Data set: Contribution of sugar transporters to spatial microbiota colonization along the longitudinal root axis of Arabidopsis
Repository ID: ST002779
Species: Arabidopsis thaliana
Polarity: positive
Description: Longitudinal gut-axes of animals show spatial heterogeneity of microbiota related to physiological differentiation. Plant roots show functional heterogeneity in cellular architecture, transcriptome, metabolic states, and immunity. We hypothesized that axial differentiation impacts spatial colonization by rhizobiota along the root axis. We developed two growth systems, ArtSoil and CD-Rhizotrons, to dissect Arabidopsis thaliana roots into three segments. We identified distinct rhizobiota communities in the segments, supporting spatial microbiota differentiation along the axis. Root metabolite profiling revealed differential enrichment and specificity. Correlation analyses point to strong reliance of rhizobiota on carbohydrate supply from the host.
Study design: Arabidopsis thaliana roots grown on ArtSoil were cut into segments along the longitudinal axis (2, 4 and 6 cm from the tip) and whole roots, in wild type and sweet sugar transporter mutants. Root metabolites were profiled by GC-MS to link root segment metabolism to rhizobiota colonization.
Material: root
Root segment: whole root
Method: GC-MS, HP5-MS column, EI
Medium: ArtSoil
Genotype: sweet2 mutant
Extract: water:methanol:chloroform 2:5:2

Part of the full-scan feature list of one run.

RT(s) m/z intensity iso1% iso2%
1206 84.0 3.1e3 - -
1206 228.1 2.7e3 - -
1206 313.2 1.0e4 34 13
1206 117.0 8.3e3 - -
1206 329.3 8.2e3 27 -
1206 213.1 5.7e3 21 -
1206 97.1 5.0e3 - -
1206 145.1 4.7e3 - -
1206 143.0 4.2e3 - -
1206 113.1 3.9e3 - -
1206 98.0 3.9e3 - -
1206 229.1 3.9e3 - -
1206 157.0 3.5e3 - -
1206 469.4 3.3e3 29 -
1206 173.0 3.1e3 - -
1206 215.0 2.7e3 - -
1206 246.1 2.7e3 - -
1206 170.0 2.2e3 - -
1206 138.1 1.9e3 - -
1206 328.1 1.9e3 - -
1206 201.1 1.3e4 20 -
1206 129.0 1.1e4 - -
1206 71.1 6.2e3 - -
1206 83.1 6.2e3 - -
1206 85.1 5.4e3 - -
1206 247.1 4.7e3 22 -
1206 95.0 4.3e3 - -
1206 112.1 4.0e3 - -
1206 81.0 3.8e3 - -
1206 139.0 3.6e3 - -
1206 156.1 3.2e3 - -
1206 109.0 3.2e3 - -
1206 99.0 2.9e3 - -
1206 172.1 2.9e3 - -
1206 82.0 2.6e3 - -
1206 243.1 2.5e3 - -
1206 171.0 2.4e3 - -
1206 238.2 2.0e3 - -
1206 125.0 1.9e3 - -
1206 154.0 1.8e3 - -
1207 111.1 7.8e3 - -
1207 132.0 5.0e3 - -
1207 169.0 4.4e3 - -
1207 91.0 3.1e3 - -
1207 271.1 2.4e3 - -
1207 123.0 2.2e3 - -
1207 230.1 1.8e3 - -
1207 185.1 6.7e3 18 15
1207 421.1 4.4e3 29 19
1207 367.3 2.8e3 35 -
1207 297.2 2.7e3 - -
1207 386.3 2.6e3 40 14
1207 296.2 2.1e3 - -
1207 245.1 1.9e3 - -
1208 363.2 2.9e3 35 -
1211 203.1 9.4e3 - -
1212 216.1 2.0e3 - -
1220 221.0 2.2e3 - -
1226 356.1 3.5e3 38 18
1226 361.1 2.8e3 - -
1227 399.3 2.7e3 41 -
1231 242.0 4.4e3 - -
1231 361.1 3.8e3 - -
1231 314.1 3.2e3 - -
1232 156.0 3.0e3 - -
1232 219.0 2.7e3 - -
1232 451.1 8.4e3 43 26
1232 218.1 7.0e3 - -
1232 373.0 4.4e3 37 -
1232 389.0 4.4e3 - -
1232 467.1 3.0e3 - -
1232 466.1 2.7e3 - -
1232 529.1 2.6e3 49 26
1232 390.0 2.5e3 - -
1232 355.1 3.2e3 32 -
1232 178.9 3.2e3 - -
1232 259.1 2.4e3 29 18
1232 311.0 1.8e3 - -
1232 348.1 3.6e3 - -
1234 112.1 1.3e4 - -
1234 203.1 4.3e3 - -
1234 125.1 2.9e3 - -
1234 111.0 2.1e3 - -
1234 184.1 1.9e3 - -
1235 71.1 1.2e4 - -
1235 70.1 1.1e4 - -
1235 113.1 7.7e3 13 -
1235 83.1 6.3e3 - -
1235 84.1 5.5e3 - -
1235 143.1 5.2e3 - -
1235 98.1 4.9e3 - -
1235 97.1 4.2e3 - -
1235 139.1 3.8e3 19 -
1235 158.1 2.8e3 - -
1235 157.0 2.7e3 - -
1235 166.0 2.7e3 - -
1235 315.2 2.6e3 - -
1235 81.0 2.2e3 - -
1235 243.0 2.0e3 - -
1235 121.0 1.9e3 - -
1235 297.2 3.8e3 22 -
1235 82.0 2.3e3 - -
1235 72.0 2.3e3 - -
1235 361.2 1.3e4 36 19
1235 161.0 1.8e3 - -
1235 271.0 2.2e3 - -
1235 202.0 1.9e3 - -
1239 131.0 1.1e4 - -
1239 144.0 4.1e3 - -
1239 128.0 2.6e3 - -
1239 409.4 2.0e3 37 -
1239 116.0 3.3e3 - -
1239 394.3 2.7e3 33 11
1240 245.1 2.3e3 - -
1240 169.0 3.9e3 - -
1240 243.1 2.8e3 - -
1240 319.1 2.6e3 - -
1240 271.1 3.7e3 24 -
1240 494.2 2.7e3 46 26
1240 333.1 2.0e3 - -
1240 189.0 2.4e3 - -
1240 305.1 1.8e3 - -
1243 129.0 6.4e3 - -
1243 132.0 5.7e3 - -
1243 201.0 1.9e3 - -
1243 117.0 1.1e4 11 -
1243 361.2 8.2e3 36 24
1243 425.4 6.4e3 35 11
1243 145.0 4.6e3 - -
1243 440.4 2.3e3 37 -
1244 205.1 5.2e3 - -
1244 280.0 1.9e3 - -
1244 369.1 1.0e4 - -
1244 267.0 9.9e3 31 26
1244 415.0 7.7e3 41 28
1244 505.2 7.7e3 34 20
1244 327.0 7.1e3 35 26
1244 401.0 6.8e3 40 -
1244 265.0 4.8e3 - -
1244 324.9 4.6e3 35 -
1244 371.1 3.0e3 41 16
1244 339.0 3.0e3 - -
1244 475.0 2.8e3 31 -
1244 433.1 2.6e3 23 10
1244 489.1 2.6e3 - -
1244 460.9 2.5e3 43 -
1245 370.1 4.6e3 - -
1245 279.0 3.9e3 - -
1245 399.0 3.5e3 37 -
1245 413.0 2.1e3 42 -
1245 403.0 2.4e3 35 -
1245 359.0 1.8e3 29 -
1245 531.3 1.7e3 43 -
1251 361.1 5.1e3 37 -
1251 204.1 7.4e3 - -
1256 315.1 2.9e3 35 -
1256 169.0 6.3e3 19 16
1256 361.2 1.5e4 35 17
1256 196.0 4.1e3 - -
1256 243.1 3.6e3 23 -
1256 271.1 3.1e3 - -
1256 319.1 1.8e3 - -
1259 187.0 2.3e3 - -
1259 451.1 5.9e3 48 -
1259 156.1 3.1e3 - -
1259 373.0 3.0e3 41 27
1259 529.1 2.9e3 49 20
1259 389.0 2.6e3 - -
1259 467.1 2.1e3 - -
1259 453.0 1.9e3 30 -
1259 178.9 2.0e3 - -
1260 361.2 7.0e3 39 22
1260 312.1 2.8e3 - -
1260 271.0 2.0e3 - -
1263 204.1 1.2e4 - -
1263 197.0 4.2e3 - -
1263 315.0 2.2e3 - -
1263 243.1 2.0e3 - -
1263 299.0 4.3e3 32 18
1263 169.0 2.9e3 - -
1266 221.0 3.0e3 - -
1267 81.1 3.9e3 - -
1267 82.0 3.3e3 - -
1267 172.0 2.8e3 - -
1267 215.1 2.5e3 - -
1267 185.1 2.1e3 - -
1267 173.0 2.0e3 - -
1267 201.2 1.5e4 20 -
1267 129.0 8.3e3 - -
1267 357.3 8.0e3 30 -
1267 111.1 7.5e3 - -
1267 213.1 7.0e3 23 -
1267 83.1 6.8e3 - -
1267 97.1 6.8e3 - -
1267 247.1 6.5e3 25 -
1267 145.0 5.7e3 - -
1267 98.1 5.4e3 - -
1267 143.0 4.9e3 19 -
1267 85.1 4.9e3 - -
1267 95.1 4.9e3 - -
1267 139.1 4.8e3 - -
1267 159.1 4.4e3 19 -
1267 132.0 3.6e3 - -
1267 109.0 3.3e3 - -
1267 246.1 3.3e3 - -
1267 113.1 3.2e3 - -
1267 325.2 3.1e3 26 -
1267 229.1 3.1e3 - -
1267 156.0 3.1e3 - -
1267 157.0 3.0e3 - -
1267 99.0 3.0e3 - -
1267 228.1 2.3e3 - -
1267 395.3 1.9e3 39 20
1267 138.0 1.9e3 - -
1267 170.0 1.9e3 - -
1267 154.1 1.8e3 - -
1267 341.2 1.1e4 30 -
1267 70.1 3.8e3 - -
1267 84.0 3.6e3 - -
1267 112.1 3.3e3 - -
1267 123.1 3.2e3 - -
1267 497.4 2.5e3 48 13
1267 231.1 2.4e3 - -
1267 266.2 2.1e3 - -
1267 171.0 2.0e3 - -
1267 125.0 1.8e3 - -
1267 288.1 1.8e3 - -
1271 71.1 9.5e3 - -
1271 109.1 4.3e3 - -
1271 171.1 3.7e3 - -
1271 123.1 3.3e3 - -
1271 137.0 2.2e3 - -
1271 146.0 2.1e3 - -
1272 341.2 1.4e4 32 -
1272 129.0 1.1e4 - -
1272 117.0 1.0e4 16 -
1272 83.1 9.6e3 - -
1272 97.1 9.2e3 - -
1272 159.0 8.9e3 16 -
1272 247.1 8.5e3 25 -
1272 213.1 8.3e3 24 -
1272 145.0 7.1e3 - -
1272 70.1 6.4e3 - -
1272 95.1 6.1e3 - -
1272 229.1 6.1e3 - -
1272 169.1 5.7e3 - -
1272 132.0 5.7e3 - -
1272 246.1 5.7e3 - -
1272 143.0 5.5e3 - -
1272 113.1 5.2e3 - -
1272 139.1 5.1e3 - -
1272 172.0 5.0e3 - -
1272 231.1 4.9e3 - -
1272 84.0 4.4e3 - -
1272 91.0 4.4e3 - -
1272 173.0 4.3e3 - -
1272 228.1 3.9e3 - -
1272 82.1 3.8e3 - -
1272 157.0 3.5e3 - -
1272 170.0 3.4e3 - -
1272 67.0 3.3e3 - -
1272 266.2 2.7e3 - -
1272 257.1 2.0e3 - -
1272 230.1 1.8e3 - -
1272 155.1 1.8e3 - -
1272 111.1 1.2e4 - -
1272 357.3 1.2e4 30 14
1272 85.1 7.4e3 - -
1272 98.1 6.3e3 - -
1272 112.1 5.2e3 - -
1272 497.4 3.6e3 47 16
1272 154.1 3.6e3 - -
1272 325.2 3.4e3 33 -
1272 215.1 3.1e3 25 -
1272 130.0 2.8e3 - -
1272 138.1 2.2e3 - -
1272 356.2 2.2e3 - -
1272 232.0 1.7e3 - -
1272 131.0 1.1e4 - -
1272 81.0 4.9e3 - -
1272 125.1 2.6e3 - -
1272 116.0 2.1e3 - -
1273 99.1 3.8e3 - -
1273 72.1 2.2e3 - -
1273 315.0 1.9e3 - -
1273 110.1 2.4e3 - -
1273 185.1 1.1e4 19 12
1273 324.2 5.2e3 - -
1273 156.0 4.8e3 - -
1273 414.3 3.6e3 38 -
1273 395.4 3.1e3 26 -
1273 150.0 2.1e3 - -
1280 332.1 2.6e3 - -
1281 361.1 3.2e3 - -
1284 189.0 3.2e3 - -
1284 233.0 2.5e3 - -
1284 173.0 2.1e3 - -
1284 203.0 2.0e3 - -
1284 159.0 1.8e3 - -
1284 239.1 1.6e4 14 7
1284 179.0 4.3e3 - -
1284 319.1 2.4e3 - -
1284 137.0 2.4e3 - -
1284 243.0 2.2e3 - -
1288 284.0 2.2e3 - -
1288 267.0 8.3e3 - -
1288 505.1 5.7e3 40 13
1288 265.0 4.7e3 - -
1288 205.0 4.2e3 - -
1288 279.0 3.2e3 - -
1288 416.0 2.9e3 - -
1288 145.0 2.9e3 - -
1288 267.9 2.6e3 - -
1288 403.0 2.1e3 42 -
1288 328.0 2.0e3 - -
1288 433.1 1.9e3 31 21
1288 341.0 1.6e4 33 25
1288 503.1 1.5e4 48 -
1288 369.1 9.3e3 37 27
1288 327.0 7.1e3 28 -
1288 401.0 5.8e3 37 -
1288 415.0 5.4e3 - -
1288 325.0 3.9e3 - -
1288 339.0 2.6e3 - -
1288 399.0 2.2e3 - -
1288 460.9 1.8e3 - -
1288 489.1 1.8e3 - -
1288 413.0 1.8e3 - -
1288 417.0 2.0e3 - -
1296 105.0 3.7e3 - -
1296 361.1 3.2e3 39 -
1296 297.1 2.7e3 33 -
1296 203.0 2.2e3 - -
1296 220.0 1.8e3 - -
1297 357.1 3.9e3 28 -
1297 239.0 3.9e3 - -
1297 189.0 3.6e3 - -
1297 137.0 3.5e3 - -
1297 159.0 2.1e3 - -
1297 257.0 1.9e3 - -
1297 197.0 9.3e3 23 24
1297 103.0 7.6e3 - -
1297 259.0 3.4e3 - -
1297 169.0 3.2e3 - -
1297 231.1 3.1e3 - -
1297 129.0 1.3e4 - -
1297 135.0 8.1e3 18 -
1297 289.1 7.3e3 26 27
1297 243.1 2.9e3 - -
1297 143.0 2.8e3 - -
1297 306.1 2.8e3 - -
1297 157.0 2.2e3 - -
1297 216.0 2.1e3 - -
1297 345.1 2.0e3 - -
1297 273.0 1.9e3 23 -
1298 218.1 1.2e4 - -
1298 318.1 8.4e3 - -
1298 305.1 7.3e3 - -
1298 433.2 7.1e3 42 25
1298 319.1 5.4e3 35 18
1298 219.1 4.7e3 - -
1298 230.1 4.3e3 - -
1298 265.0 3.6e3 - -
1298 233.1 3.5e3 24 -
1298 271.1 2.3e3 - -
1298 116.0 1.8e3 - -
1298 293.1 3.9e3 28 -
1298 343.1 3.4e3 - -
1298 130.0 2.5e3 - -
1298 593.3 2.1e3 46 -
1316 299.0 4.0e3 - -
1316 357.1 2.1e3 - -
1316 211.0 2.3e3 - -
1316 201.0 2.3e3 - -
1317 101.0 3.4e3 - -
1317 116.0 2.6e3 - -
1317 132.0 2.4e3 - -
1317 145.0 2.4e3 - -
1317 72.1 2.1e3 - -
1317 295.1 1.9e3 - -
1317 309.1 1.1e4 27 18
1317 117.0 1.0e4 15 -
1317 319.1 9.4e3 33 19
1317 331.1 9.4e3 - -
1317 189.0 7.3e3 - -
1317 229.1 7.1e3 - -
1317 157.0 5.8e3 - -
1317 235.0 5.3e3 - -
1317 203.0 5.0e3 - -
1317 236.1 4.3e3 - -
1317 143.1 4.2e3 - -
1317 155.0 4.1e3 - -
1317 230.1 3.8e3 - -
1317 161.0 3.2e3 - -
1317 251.0 3.1e3 - -
1317 233.1 3.0e3 - -
1317 234.0 2.6e3 - -
1317 259.1 2.4e3 - -
1317 159.0 2.1e3 - -
1317 301.0 1.9e3 29 -
